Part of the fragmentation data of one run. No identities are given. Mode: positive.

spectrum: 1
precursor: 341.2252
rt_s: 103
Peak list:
276.1751 (I=100.0)
110.0738 (I=77.1)
129.1008 (I=75.8)
332.7154 (I=72.6)
331.2128 (I=64.4)
262.9287 (I=59.2)
312.9252 (I=58.0)
261.9335 (I=52.9)
230.9345 (I=52.2)
319.7620 (I=49.7)

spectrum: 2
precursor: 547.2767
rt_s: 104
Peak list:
173.1288 (I=100.0)
329.1458 (I=50.9)
241.0865 (I=36.9)
240.1006 (I=29.4)
201.1257 (I=25.9)
101.0712 (I=25.0)
230.1164 (I=24.8)
218.1562 (I=24.1)
258.1111 (I=22.0)
347.1606 (I=20.4)

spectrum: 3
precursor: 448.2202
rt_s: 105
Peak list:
244.1347 (I=100.0)
331.1574 (I=69.9)
226.1171 (I=60.7)
430.2713 (I=60.7)
288.1479 (I=52.8)
324.7745 (I=50.9)
410.8412 (I=49.1)
380.1939 (I=47.9)
293.9553 (I=47.2)
185.1630 (I=46.6)

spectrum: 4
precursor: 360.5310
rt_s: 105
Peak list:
269.9171 (I=100.0)
320.9031 (I=89.7)
110.0708 (I=81.9)
320.8734 (I=67.1)
112.0891 (I=66.5)
282.9133 (I=61.9)
231.1177 (I=58.7)
293.8665 (I=51.0)
284.7977 (I=50.3)
338.1476 (I=50.3)

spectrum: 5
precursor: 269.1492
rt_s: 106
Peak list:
129.1038 (I=100.0)
110.0705 (I=92.7)
162.9392 (I=88.6)
164.9254 (I=70.8)
208.9350 (I=68.3)
215.8963 (I=67.5)
227.0705 (I=67.5)
262.9233 (I=64.2)
107.0526 (I=58.5)
230.9287 (I=58.5)

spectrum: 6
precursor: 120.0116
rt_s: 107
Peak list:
116.9318 (I=100.0)
117.4537 (I=13.8)

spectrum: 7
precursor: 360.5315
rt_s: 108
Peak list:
110.0695 (I=100.0)
120.0795 (I=88.6)
291.8986 (I=75.5)
290.9027 (I=55.4)
258.1273 (I=51.1)
162.0119 (I=48.4)
221.9297 (I=46.2)
225.8934 (I=46.2)
312.8881 (I=46.2)
311.9243 (I=44.6)

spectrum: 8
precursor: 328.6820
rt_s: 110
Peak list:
252.9164 (I=100.0)
110.0732 (I=86.3)
156.0848 (I=84.7)
129.0978 (I=77.4)
270.9185 (I=71.8)
121.0844 (I=70.9)
239.1554 (I=68.6)
266.1240 (I=67.7)
276.9096 (I=66.1)
289.8842 (I=61.3)

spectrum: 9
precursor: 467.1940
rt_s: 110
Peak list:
467.1996 (I=100.0)
370.8821 (I=67.2)
352.8794 (I=49.8)
388.8951 (I=47.0)
368.8757 (I=38.4)
407.8364 (I=34.5)
358.4400 (I=30.2)
377.8973 (I=28.5)
360.8668 (I=27.8)
397.8593 (I=27.8)

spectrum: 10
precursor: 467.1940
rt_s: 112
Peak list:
370.8866 (I=100.0)
388.8971 (I=97.3)
352.8764 (I=73.4)
467.1992 (I=69.8)
458.6956 (I=57.7)
459.1854 (I=51.8)
389.8916 (I=48.2)
371.8802 (I=42.3)
405.8544 (I=35.1)
446.8696 (I=33.3)

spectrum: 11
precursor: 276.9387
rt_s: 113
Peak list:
159.0940 (I=100.0)
134.9424 (I=91.7)
130.0668 (I=70.6)
132.0794 (I=57.8)
154.9496 (I=55.0)
162.9362 (I=55.0)
194.9081 (I=51.1)
198.9538 (I=50.5)
180.9488 (I=49.4)
159.0491 (I=46.1)

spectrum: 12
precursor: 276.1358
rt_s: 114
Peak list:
159.0926 (I=100.0)
132.0825 (I=99.4)
144.0822 (I=90.0)
134.9425 (I=85.3)
234.9537 (I=57.7)
213.9257 (I=57.1)
117.0593 (I=50.0)
186.9383 (I=41.8)
218.9482 (I=41.2)
129.0662 (I=40.6)

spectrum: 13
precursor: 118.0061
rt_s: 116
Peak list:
103.0552 (I=100.0)
97.9907 (I=50.0)

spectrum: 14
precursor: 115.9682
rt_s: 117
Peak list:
71.6155 (I=100.0)

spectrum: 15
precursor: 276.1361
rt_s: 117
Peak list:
134.9432 (I=100.0)
198.9570 (I=81.6)
221.9216 (I=74.8)
159.0944 (I=68.4)
194.9101 (I=66.8)
162.9393 (I=58.4)
152.9530 (I=52.6)
143.0791 (I=49.0)
186.9234 (I=47.9)
228.9066 (I=45.8)

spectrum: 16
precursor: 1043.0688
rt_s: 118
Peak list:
944.9998 (I=100.0)
944.0103 (I=87.0)
886.1851 (I=59.1)
571.1725 (I=58.3)
924.5380 (I=57.4)
122.0581 (I=56.5)
829.8781 (I=47.8)
943.5208 (I=45.2)
850.1817 (I=44.3)
836.2139 (I=42.6)

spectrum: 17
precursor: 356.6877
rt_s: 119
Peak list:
230.9333 (I=100.0)
110.0708 (I=94.9)
285.1437 (I=74.6)
330.8618 (I=67.8)
312.9163 (I=66.1)
220.9760 (I=64.4)
253.0113 (I=61.9)
307.9057 (I=60.2)
249.2048 (I=59.3)
269.9171 (I=59.3)

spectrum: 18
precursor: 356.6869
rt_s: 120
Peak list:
110.0733 (I=100.0)
299.8995 (I=79.5)
290.8944 (I=73.1)
118.0896 (I=64.7)
312.0227 (I=57.7)
293.9143 (I=55.1)
313.2050 (I=51.3)
306.8972 (I=48.1)
286.0360 (I=47.4)
199.1141 (I=46.8)

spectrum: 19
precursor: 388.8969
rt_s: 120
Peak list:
274.8934 (I=100.0)
197.1291 (I=96.4)
167.0855 (I=95.6)
134.9424 (I=82.1)
294.8981 (I=74.1)
370.8908 (I=74.1)
299.9090 (I=73.2)
243.8780 (I=68.8)
338.9093 (I=67.9)
233.9000 (I=66.9)

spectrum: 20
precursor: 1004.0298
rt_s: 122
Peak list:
944.0021 (I=100.0)
795.8351 (I=25.1)
944.9977 (I=24.7)
945.9991 (I=21.7)
957.8553 (I=19.6)
969.6126 (I=19.2)
203.0680 (I=18.7)
931.6499 (I=18.7)
910.6089 (I=18.3)
944.1750 (I=17.9)

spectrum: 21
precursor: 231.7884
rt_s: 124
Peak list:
110.0712 (I=100.0)
170.0578 (I=46.6)
159.0930 (I=41.0)
194.9127 (I=35.8)
158.9255 (I=33.5)
143.9995 (I=33.2)
142.0644 (I=28.7)
176.9419 (I=28.0)
134.0353 (I=26.0)
211.9549 (I=25.4)

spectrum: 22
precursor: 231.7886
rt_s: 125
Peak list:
132.0823 (I=100.0)
159.0918 (I=95.8)
130.0646 (I=75.1)
110.0720 (I=63.5)
170.0577 (I=56.6)
202.1176 (I=42.8)
176.8973 (I=39.7)
95.0831 (I=36.5)
144.0616 (I=36.5)
158.9270 (I=36.5)

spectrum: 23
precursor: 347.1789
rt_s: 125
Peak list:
275.1298 (I=100.0)
239.1145 (I=92.2)
110.0713 (I=90.4)
257.1243 (I=73.9)
276.0892 (I=72.2)
188.0256 (I=70.5)
324.1431 (I=66.9)
300.8994 (I=64.4)
253.0145 (I=60.9)
206.8976 (I=60.0)

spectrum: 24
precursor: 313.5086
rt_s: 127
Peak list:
276.9073 (I=100.0)
299.9052 (I=74.4)
278.9123 (I=71.9)
136.0753 (I=61.9)
260.0654 (I=59.4)
261.8965 (I=57.5)
294.9252 (I=45.0)
207.0665 (I=44.4)
225.0805 (I=44.4)
243.9018 (I=44.4)

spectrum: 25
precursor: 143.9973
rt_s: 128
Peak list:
97.9553 (I=100.0)
116.9330 (I=88.3)
124.9772 (I=68.3)
133.9807 (I=68.3)
135.9429 (I=55.0)
106.9600 (I=47.5)
134.9400 (I=42.5)
120.9395 (I=35.8)
139.9470 (I=34.2)
138.9505 (I=32.5)

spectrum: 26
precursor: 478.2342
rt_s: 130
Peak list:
203.1028 (I=100.0)
478.2371 (I=56.8)
329.1252 (I=42.6)
398.3636 (I=39.5)
377.1869 (I=38.9)
380.3514 (I=37.4)
348.6620 (I=36.8)
350.8617 (I=36.8)
396.8636 (I=36.8)
306.1551 (I=35.3)

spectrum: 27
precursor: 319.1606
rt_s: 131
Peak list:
269.9200 (I=100.0)
281.8899 (I=59.3)
296.9068 (I=51.0)
239.9365 (I=48.5)
212.9151 (I=44.8)
277.9077 (I=41.7)
260.9184 (I=40.2)
268.8979 (I=39.7)
245.8950 (I=38.1)
109.9778 (I=37.6)

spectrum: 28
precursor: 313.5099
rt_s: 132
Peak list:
273.8926 (I=100.0)
299.9147 (I=100.0)
129.1053 (I=81.8)
294.9183 (I=80.4)
261.9335 (I=76.9)
278.9124 (I=67.8)
306.1180 (I=67.8)
291.9012 (I=66.5)
296.9146 (I=65.0)
133.0584 (I=61.5)

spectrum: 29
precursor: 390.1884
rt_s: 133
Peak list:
167.0845 (I=100.0)
312.9127 (I=95.8)
276.8917 (I=60.1)
274.8984 (I=56.5)
149.0261 (I=54.8)
370.8746 (I=50.0)
329.8984 (I=49.4)
315.8734 (I=46.4)
152.9592 (I=45.8)
143.0839 (I=43.5)

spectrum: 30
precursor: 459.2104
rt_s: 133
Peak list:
155.0802 (I=100.0)
127.0867 (I=99.1)
371.8795 (I=66.1)
431.3412 (I=66.1)
412.3311 (I=64.3)
359.1977 (I=61.6)
282.1405 (I=60.7)
397.3614 (I=60.7)
345.2293 (I=59.8)
365.8784 (I=59.8)

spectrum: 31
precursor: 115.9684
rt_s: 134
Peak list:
110.9736 (I=100.0)

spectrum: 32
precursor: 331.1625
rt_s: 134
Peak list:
217.1192 (I=100.0)
230.9345 (I=92.0)
255.1195 (I=81.6)
268.9044 (I=72.4)
130.0970 (I=57.7)
323.6601 (I=52.8)
216.7539 (I=50.3)
270.9221 (I=47.2)
214.0899 (I=44.8)
192.1055 (I=43.6)

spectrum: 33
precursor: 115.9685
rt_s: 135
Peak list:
88.9537 (I=100.0)
110.9715 (I=71.9)
110.0133 (I=9.4)

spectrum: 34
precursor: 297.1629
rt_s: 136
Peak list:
120.0817 (I=100.0)
156.0788 (I=99.2)
196.0091 (I=93.9)
232.9319 (I=93.9)
194.9090 (I=87.8)
252.9100 (I=87.8)
278.9022 (I=73.9)
212.9267 (I=73.0)
255.1113 (I=67.8)
212.9006 (I=66.1)

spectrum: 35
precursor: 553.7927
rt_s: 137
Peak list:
341.1857 (I=100.0)
244.1277 (I=31.1)
306.1585 (I=30.4)
486.8275 (I=30.4)
503.8669 (I=30.4)
471.4976 (I=26.4)
377.9913 (I=26.0)
513.2695 (I=25.6)
452.2133 (I=24.9)
384.2271 (I=24.2)

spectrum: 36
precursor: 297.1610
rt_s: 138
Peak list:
136.0611 (I=100.0)
120.0792 (I=73.2)
280.9164 (I=46.9)
103.0587 (I=44.8)
276.0660 (I=43.8)
268.9132 (I=41.2)
241.9321 (I=39.7)
270.9097 (I=39.7)
235.8997 (I=37.1)
240.1307 (I=35.6)

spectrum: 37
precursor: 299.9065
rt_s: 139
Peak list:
136.0615 (I=100.0)
212.9184 (I=47.8)
250.9421 (I=47.2)
215.8816 (I=46.1)
129.1069 (I=45.6)
221.9237 (I=45.6)
225.0477 (I=40.6)
116.9345 (I=38.5)
223.0280 (I=37.4)
213.0516 (I=36.3)

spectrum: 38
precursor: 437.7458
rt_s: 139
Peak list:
127.0860 (I=100.0)
155.0822 (I=94.1)
380.2293 (I=40.3)
312.1815 (I=28.5)
126.0532 (I=25.1)
244.1311 (I=22.4)
283.1783 (I=21.1)
252.1342 (I=15.5)
312.6815 (I=15.3)
351.0854 (I=14.3)

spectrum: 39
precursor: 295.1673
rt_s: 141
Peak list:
136.0665 (I=100.0)
120.0833 (I=75.4)
260.9293 (I=47.9)
232.9352 (I=42.1)
269.9236 (I=41.5)
174.8939 (I=40.9)
101.9522 (I=40.4)
131.0476 (I=39.8)
253.9270 (I=39.8)
134.9470 (I=39.2)

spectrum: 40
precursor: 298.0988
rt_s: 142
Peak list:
136.0621 (I=100.0)
269.9264 (I=42.1)
245.1341 (I=31.7)
262.9104 (I=23.8)
212.9212 (I=21.3)
266.9498 (I=21.0)
225.8930 (I=19.5)
121.0789 (I=19.2)
278.9039 (I=19.2)
156.9428 (I=18.9)

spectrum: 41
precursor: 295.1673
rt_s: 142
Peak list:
136.0631 (I=100.0)
260.8956 (I=83.7)
278.9050 (I=44.2)
119.0466 (I=42.9)
136.0699 (I=41.2)
165.0568 (I=36.1)
270.9229 (I=33.5)
120.0799 (I=33.1)
125.1086 (I=32.6)
137.0870 (I=31.8)

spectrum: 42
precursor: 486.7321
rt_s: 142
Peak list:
312.9135 (I=100.0)
398.1968 (I=65.2)
297.1591 (I=54.6)
141.1030 (I=52.5)
351.8279 (I=52.5)
322.8943 (I=51.1)
383.2836 (I=49.6)
407.6727 (I=48.9)
338.8910 (I=48.2)
358.3517 (I=46.8)

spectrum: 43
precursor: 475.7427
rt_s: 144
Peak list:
341.1826 (I=100.0)
244.1275 (I=66.9)
286.9378 (I=55.4)
346.1433 (I=54.7)
400.2288 (I=53.2)
314.1109 (I=51.8)
317.6800 (I=51.8)
358.8696 (I=51.1)
101.0722 (I=50.3)
319.8759 (I=48.9)

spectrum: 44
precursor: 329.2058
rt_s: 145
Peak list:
294.8999 (I=100.0)
244.1679 (I=90.2)
126.0542 (I=87.8)
213.0807 (I=78.9)
129.0990 (I=78.0)
288.2000 (I=77.2)
231.9033 (I=74.0)
257.0860 (I=62.6)
241.2206 (I=60.2)
280.8883 (I=60.2)

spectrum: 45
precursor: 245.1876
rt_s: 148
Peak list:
221.9286 (I=100.0)
230.9308 (I=93.3)
203.9204 (I=62.2)
161.9866 (I=59.7)
186.9193 (I=57.1)
183.9571 (I=56.3)
151.9125 (I=52.9)
116.9345 (I=52.1)
243.1191 (I=52.1)
157.9342 (I=50.4)

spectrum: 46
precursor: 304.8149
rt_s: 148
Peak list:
263.9087 (I=100.0)
130.1038 (I=40.0)
273.1401 (I=35.4)
244.9161 (I=34.2)
227.8904 (I=27.1)
272.1077 (I=24.9)
219.7824 (I=24.6)
166.0750 (I=23.7)
260.9322 (I=22.8)
256.0882 (I=22.5)

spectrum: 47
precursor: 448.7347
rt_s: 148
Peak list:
155.0808 (I=100.0)
127.0879 (I=63.9)
203.1446 (I=56.1)
372.2019 (I=43.3)
371.6914 (I=40.0)
187.1071 (I=38.9)
228.0552 (I=37.8)
407.1023 (I=37.8)
216.0965 (I=37.2)
283.1610 (I=37.2)

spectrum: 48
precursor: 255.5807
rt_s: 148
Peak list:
216.9278 (I=100.0)
236.9421 (I=85.4)
230.9353 (I=81.3)
218.9388 (I=69.0)
252.9533 (I=62.5)
156.0540 (I=44.4)
223.0749 (I=43.3)
207.0293 (I=42.1)
151.0209 (I=40.9)
149.0585 (I=40.4)

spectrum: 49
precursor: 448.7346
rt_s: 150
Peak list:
155.0830 (I=100.0)
127.0876 (I=71.9)
245.0758 (I=36.1)
371.6987 (I=32.5)
252.1298 (I=27.5)
353.8803 (I=26.6)
276.7940 (I=24.8)
374.1452 (I=22.7)
360.0092 (I=22.1)
367.8720 (I=22.1)

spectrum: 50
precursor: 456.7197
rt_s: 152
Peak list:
448.2070 (I=100.0)
456.7194 (I=99.2)
392.6931 (I=56.2)
448.7057 (I=47.9)
127.0892 (I=34.7)
374.6672 (I=34.7)
264.9019 (I=32.6)
322.1723 (I=32.2)
371.1852 (I=31.4)
244.1359 (I=30.2)

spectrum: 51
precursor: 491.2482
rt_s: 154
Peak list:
345.6844 (I=100.0)
275.1322 (I=81.4)
214.1302 (I=70.8)
380.1782 (I=70.8)
257.1257 (I=68.3)
297.1664 (I=68.3)
252.1136 (I=65.4)
283.1644 (I=62.5)
226.1125 (I=61.0)
346.1935 (I=52.2)

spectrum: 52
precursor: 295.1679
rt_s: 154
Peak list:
136.0757 (I=100.0)
101.0197 (I=21.5)
260.9192 (I=17.3)
129.1002 (I=15.3)
137.0784 (I=14.9)
203.9112 (I=14.7)
243.8987 (I=14.3)
215.8992 (I=11.4)
197.1364 (I=11.2)
251.9109 (I=10.3)

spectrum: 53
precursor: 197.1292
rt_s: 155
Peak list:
156.9627 (I=100.0)
174.9749 (I=69.8)
138.9525 (I=60.0)
122.9484 (I=58.3)
140.9612 (I=53.6)
175.9773 (I=50.2)
176.9809 (I=44.7)
154.0737 (I=31.5)
120.9388 (I=30.6)
99.0991 (I=27.2)

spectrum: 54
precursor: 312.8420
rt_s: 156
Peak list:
129.1026 (I=100.0)
110.0714 (I=97.9)
130.0864 (I=80.0)
193.0991 (I=78.4)
273.8936 (I=73.5)
120.0807 (I=60.0)
130.1027 (I=60.0)
294.9207 (I=57.3)
195.0900 (I=55.7)
264.1704 (I=54.1)

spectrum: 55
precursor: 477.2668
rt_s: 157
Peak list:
477.2680 (I=100.0)
129.1001 (I=55.3)
244.1340 (I=41.9)
233.1506 (I=37.7)
434.9289 (I=37.0)
361.2185 (I=36.6)
342.1926 (I=35.9)
375.2134 (I=35.2)
341.1835 (I=33.4)
458.6649 (I=33.1)

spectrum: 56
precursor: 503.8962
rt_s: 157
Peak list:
502.3453 (I=100.0)
244.1283 (I=98.4)
503.9026 (I=91.1)
337.1456 (I=82.9)
129.1011 (I=78.9)
427.8103 (I=78.0)
245.1286 (I=72.4)
379.3856 (I=70.8)
463.1768 (I=69.9)
312.1950 (I=68.3)

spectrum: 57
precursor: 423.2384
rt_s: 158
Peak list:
115.0886 (I=100.0)
126.0546 (I=92.2)
341.1865 (I=92.2)
326.1840 (I=81.2)
244.1317 (I=69.8)
120.0839 (I=66.2)
337.1164 (I=62.5)
371.2235 (I=62.0)
375.2113 (I=61.5)
346.7008 (I=58.8)

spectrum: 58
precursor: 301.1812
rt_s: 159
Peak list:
129.1027 (I=100.0)
126.0929 (I=56.7)
112.0899 (I=55.4)
173.1260 (I=54.5)
120.0827 (I=50.0)
110.0735 (I=48.7)
116.0688 (I=48.2)
295.1405 (I=47.8)
197.1053 (I=47.3)
237.1393 (I=46.4)

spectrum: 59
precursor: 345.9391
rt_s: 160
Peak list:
110.0686 (I=100.0)
129.1028 (I=88.8)
127.0880 (I=79.4)
116.0706 (I=75.3)
302.1601 (I=56.5)
321.1842 (I=53.8)
169.1049 (I=53.4)
213.1253 (I=52.9)
129.0684 (I=50.2)
251.1597 (I=50.2)

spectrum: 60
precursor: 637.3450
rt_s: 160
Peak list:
637.3492 (I=100.0)
272.0663 (I=29.9)
525.7391 (I=28.3)
432.8968 (I=28.0)
570.8207 (I=27.6)
595.0807 (I=26.4)
547.9292 (I=26.0)
560.2476 (I=26.0)
504.7608 (I=25.6)
549.1649 (I=25.6)

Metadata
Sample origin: Homo sapiens
MS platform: maXis
Study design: Longitudinal sputum samples from cystic fibrosis patients were profiled by untargeted LC-MS/MS to see how the sputum metabolome changes through pulmonary exacerbation, treatment and stable periods. The design also examines patient-to-patient variation, including one patient followed over several exacerbations.
Sample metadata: material: sputum; method: Bruker maXis qTOF, positive mode, LC-MS/MS; clinical group: cystic fibrosis; extract: ethyl acetate then methanol
Title: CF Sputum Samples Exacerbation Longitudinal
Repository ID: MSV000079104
